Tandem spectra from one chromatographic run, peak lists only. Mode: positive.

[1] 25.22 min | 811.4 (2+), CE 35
666.2	209
680.1	652
681.0	147
722.5	95
723.1	113
736.7	999
737.6	206
788.1	140
1164.6	216
1165.6	109

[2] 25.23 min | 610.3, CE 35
195.1	161
365.3	133
368.3	102
397.2	999
398.3	276
436.3	142
448.2	959
449.3	229
577.3	270
578.4	92

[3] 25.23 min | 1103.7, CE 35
485.5	171
486.4	142
647.5	272
665.3	999
666.4	417
892.4	152
1043.5	359
1044.6	222
1083.7	271
1084.8	147

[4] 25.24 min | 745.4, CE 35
415.4	518
433.1	462
451.0	999
594.9	268
608.4	222
616.4	226
647.4	233
683.7	222
694.4	584
723.6	240

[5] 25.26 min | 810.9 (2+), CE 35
666.3	192
680.1	999
681.0	266
722.7	286
736.4	949
737.1	726
787.8	171
788.6	151
1164.6	243
1165.6	220

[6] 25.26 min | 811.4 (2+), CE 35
666.2	157
679.8	372
680.6	302
722.7	149
736.7	999
737.7	261
788.0	137
788.6	129
1164.6	186
1165.6	98

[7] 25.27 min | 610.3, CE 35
195.1	176
236.2	95
365.4	108
368.2	109
397.3	969
398.3	267
436.3	133
448.2	999
449.3	253
577.3	257

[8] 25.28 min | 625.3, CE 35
195.2	72
395.3	183
411.3	102
413.2	598
414.4	103
593.2	147
594.3	57
607.3	999
608.3	312
609.6	58

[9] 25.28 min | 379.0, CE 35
310.0	999
311.0	128
312.1	287

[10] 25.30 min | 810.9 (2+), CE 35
666.2	268
680.1	965
681.1	205
722.7	206
736.4	999
737.0	720
737.7	309
788.2	296
1164.6	356
1165.7	185

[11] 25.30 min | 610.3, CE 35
195.1	143
365.3	109
368.3	87
397.3	957
398.3	262
436.2	125
448.3	999
449.3	222
577.4	212
578.4	85

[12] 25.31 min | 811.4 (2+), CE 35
666.1	259
680.1	999
681.2	196
722.5	233
736.4	930
737.1	942
788.7	217
793.1	144
1164.5	288
1165.6	181

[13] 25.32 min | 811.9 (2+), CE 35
680.1	489
722.4	85
727.8	80
736.6	999
737.6	213
788.1	85
788.8	104
1065.4	79
1164.6	187
1165.6	93

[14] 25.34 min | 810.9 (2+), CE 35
666.2	216
679.8	338
680.6	292
722.6	172
736.6	999
737.5	229
788.1	132
1065.5	105
1164.6	215
1165.6	116

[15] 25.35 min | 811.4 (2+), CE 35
666.7	107
680.1	507
681.1	131
722.6	176
736.6	999
737.6	238
788.2	167
1164.6	163
1165.6	130
1221.6	114

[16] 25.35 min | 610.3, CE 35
195.0	146
365.3	112
368.3	98
397.3	976
398.4	260
436.3	122
448.2	999
449.3	257
577.4	244
578.3	79

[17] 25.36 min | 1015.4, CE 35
567.3	62
585.3	78
595.5	40
613.2	97
769.3	101
787.2	999
804.4	56
805.3	229
823.1	72
979.2	96

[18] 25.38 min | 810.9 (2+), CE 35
666.1	308
679.8	460
680.5	429
722.6	247
736.4	766
737.1	999
788.1	245
1164.6	268
1165.6	163
1221.7	152

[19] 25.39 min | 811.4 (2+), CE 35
666.2	287
679.9	494
680.5	705
722.7	242
736.4	999
737.1	976
788.7	165
1164.6	298
1165.6	242
1221.6	164

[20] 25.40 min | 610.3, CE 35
195.1	143
365.3	128
368.3	99
397.3	999
398.3	205
436.3	123
448.3	946
449.4	197
577.3	229
578.4	80

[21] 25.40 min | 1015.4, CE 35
595.2	86
613.2	65
759.2	74
769.3	78
787.2	999
788.3	54
805.1	270
822.8	46
823.4	52
979.1	108

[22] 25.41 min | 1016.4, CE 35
613.2	90
769.4	102
787.2	999
788.2	293
805.2	227
806.4	84
822.5	53
823.2	90
979.2	85
980.4	54

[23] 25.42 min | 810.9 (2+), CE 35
665.9	140
666.7	101
680.1	612
681.1	107
722.7	169
736.6	999
737.6	210
788.2	221
1164.6	167
1165.7	115

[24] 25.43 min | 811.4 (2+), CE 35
666.1	108
680.1	603
681.1	112
723.1	84
736.6	999
737.7	154
788.6	127
1164.6	192
1165.6	98
1221.6	86

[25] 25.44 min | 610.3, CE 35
195.2	173
236.2	94
365.2	117
368.3	101
397.2	999
398.3	249
436.1	155
448.3	956
449.2	248
577.3	265

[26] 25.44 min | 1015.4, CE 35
577.3	143
613.2	81
631.2	70
759.2	100
769.3	183
786.6	132
787.3	999
805.3	281
822.8	88
979.2	159

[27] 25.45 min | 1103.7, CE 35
485.3	94
486.3	94
647.4	178
665.3	999
666.4	384
892.4	120
1043.5	347
1044.4	183
1083.6	226
1084.8	120

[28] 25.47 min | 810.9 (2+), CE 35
666.2	294
680.1	886
681.0	243
722.6	313
736.4	803
737.3	999
793.4	152
1164.5	283
1165.6	182
1221.6	182

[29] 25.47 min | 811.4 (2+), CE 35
665.9	86
679.8	314
680.6	292
722.7	171
736.6	999
737.6	201
788.1	141
793.7	86
1164.6	181
1165.6	96

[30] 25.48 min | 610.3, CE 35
195.1	145
236.3	71
365.3	139
368.3	95
397.3	936
398.3	253
436.2	125
448.3	999
449.3	222
577.4	244

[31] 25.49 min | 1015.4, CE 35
585.1	40
595.3	40
613.3	82
759.5	53
769.2	87
785.4	52
787.2	999
804.7	101
805.4	223
979.4	191

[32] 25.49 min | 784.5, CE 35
471.3	195
472.3	94
473.4	114
530.4	81
545.5	83
764.5	673
765.6	416
766.6	999
767.5	537
768.4	103

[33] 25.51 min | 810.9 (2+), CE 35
665.9	111
680.1	511
722.7	166
736.6	999
737.6	215
788.1	129
793.2	92
1065.5	78
1164.6	175
1165.6	125

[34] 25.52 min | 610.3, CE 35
195.1	140
365.3	129
368.3	102
397.2	999
398.3	250
436.2	121
448.2	965
449.3	231
577.3	227
578.3	92

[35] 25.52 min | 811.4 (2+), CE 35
666.1	261
680.1	999
681.1	213
722.6	211
736.4	854
737.1	820
788.1	267
1065.5	113
1164.6	311
1165.6	160

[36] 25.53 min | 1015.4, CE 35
595.3	92
613.4	98
769.4	101
787.2	999
803.1	96
804.2	141
805.2	460
822.4	97
979.3	384
997.0	118

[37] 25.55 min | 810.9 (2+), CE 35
666.1	278
680.1	920
681.1	173
723.0	137
736.4	999
737.1	939
788.1	214
1065.5	144
1164.6	313
1165.6	184

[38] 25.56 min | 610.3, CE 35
195.1	153
236.2	91
365.2	124
368.3	113
397.2	999
398.3	251
436.3	127
448.3	935
449.3	264
577.4	205

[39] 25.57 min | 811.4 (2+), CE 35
666.1	149
679.8	372
680.6	363
722.8	121
736.6	999
737.5	195
788.1	166
1065.5	95
1164.6	199
1165.6	104

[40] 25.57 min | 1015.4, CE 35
613.3	165
759.2	199
785.4	144
786.6	274
787.3	999
803.2	149
804.7	191
805.3	400
822.9	144
979.3	345

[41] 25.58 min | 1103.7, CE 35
485.3	123
486.3	112
647.4	206
665.3	999
666.4	426
1043.5	414
1044.5	230
1045.6	109
1083.5	254
1084.7	160

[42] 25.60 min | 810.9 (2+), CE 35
666.1	186
680.1	589
681.1	108
722.7	136
736.6	999
737.5	170
788.2	140
1164.6	205
1165.6	120
1221.6	81

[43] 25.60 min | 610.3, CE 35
195.1	148
236.3	94
365.2	136
368.3	149
397.2	999
398.3	227
436.2	138
448.3	974
449.3	255
577.3	236

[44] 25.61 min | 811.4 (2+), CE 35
666.1	135
680.1	566
681.0	118
722.7	109
736.6	999
737.6	209
788.2	140
1065.6	101
1164.7	171
1165.6	143

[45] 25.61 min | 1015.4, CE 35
613.3	94
631.2	98
759.1	89
769.1	184
785.4	116
786.3	193
787.2	999
804.5	131
805.2	378
979.1	256

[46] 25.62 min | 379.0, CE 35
310.0	999
311.1	139
312.1	264

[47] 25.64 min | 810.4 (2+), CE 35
665.9	264
666.6	189
679.8	662
680.5	744
722.7	309
736.4	999
737.1	974
788.2	302
1164.6	340
1165.6	241

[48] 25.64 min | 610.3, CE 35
195.1	148
365.2	96
368.2	117
397.2	999
398.3	248
436.3	140
448.3	885
449.3	214
577.4	227
578.3	95

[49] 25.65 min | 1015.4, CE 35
613.3	205
759.2	230
769.4	183
785.5	246
786.7	651
787.3	999
804.7	405
805.4	438
979.1	884
997.3	197

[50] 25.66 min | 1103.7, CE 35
486.3	157
607.4	156
647.5	265
665.4	999
666.4	368
667.3	143
1043.4	476
1044.5	281
1083.6	261
1084.7	188

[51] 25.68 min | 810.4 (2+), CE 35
666.2	307
680.1	954
681.0	205
722.7	282
736.4	835
737.3	999
788.6	182
793.6	138
1164.6	234
1165.6	184

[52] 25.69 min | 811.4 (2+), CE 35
666.1	169
679.8	359
680.6	354
722.6	143
736.7	999
737.5	116
788.1	170
793.2	97
1164.7	184
1165.7	137

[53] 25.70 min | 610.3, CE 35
195.1	164
365.2	129
396.4	96
397.3	999
398.4	209
436.2	140
448.3	997
449.3	242
577.4	198
578.3	108

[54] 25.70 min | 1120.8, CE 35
665.2	304
666.5	486
859.6	59
860.4	89
893.4	87
1044.6	318
1084.6	97
1101.7	241
1102.5	999
1103.3	74

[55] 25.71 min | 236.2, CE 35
86.0	999
87.1	55

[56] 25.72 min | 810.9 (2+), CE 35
666.1	150
680.1	624
722.6	175
736.6	999
737.5	143
788.2	139
789.0	95
793.6	92
1164.5	148
1165.5	128

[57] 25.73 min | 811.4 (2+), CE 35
666.1	250
679.8	471
680.6	505
722.7	224
736.4	678
737.1	999
787.9	138
788.8	142
1164.6	256
1165.6	157

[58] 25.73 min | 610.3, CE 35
195.1	160
365.3	147
368.3	125
397.3	971
398.3	220
436.2	127
448.3	999
449.3	255
577.4	237
592.4	98

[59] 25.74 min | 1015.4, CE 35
595.4	245
613.5	168
631.0	151
759.1	486
769.2	198
787.2	999
805.1	870
979.2	879
980.2	241
997.3	353

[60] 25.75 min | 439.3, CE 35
187.3	49
199.4	66
259.3	290
275.2	94
277.3	999
278.3	82
295.3	125
319.3	104
403.3	65
421.2	264

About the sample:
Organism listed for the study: Solanum melongena
Instrument: LTQ-FT (Thermo Fisher Scientific)
Run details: cultivar: Senryounigou; organism: Solanum melongena; tissue: peel of fruit
Title: Comparison of metabolites among eggplant fruit tissues
Accession: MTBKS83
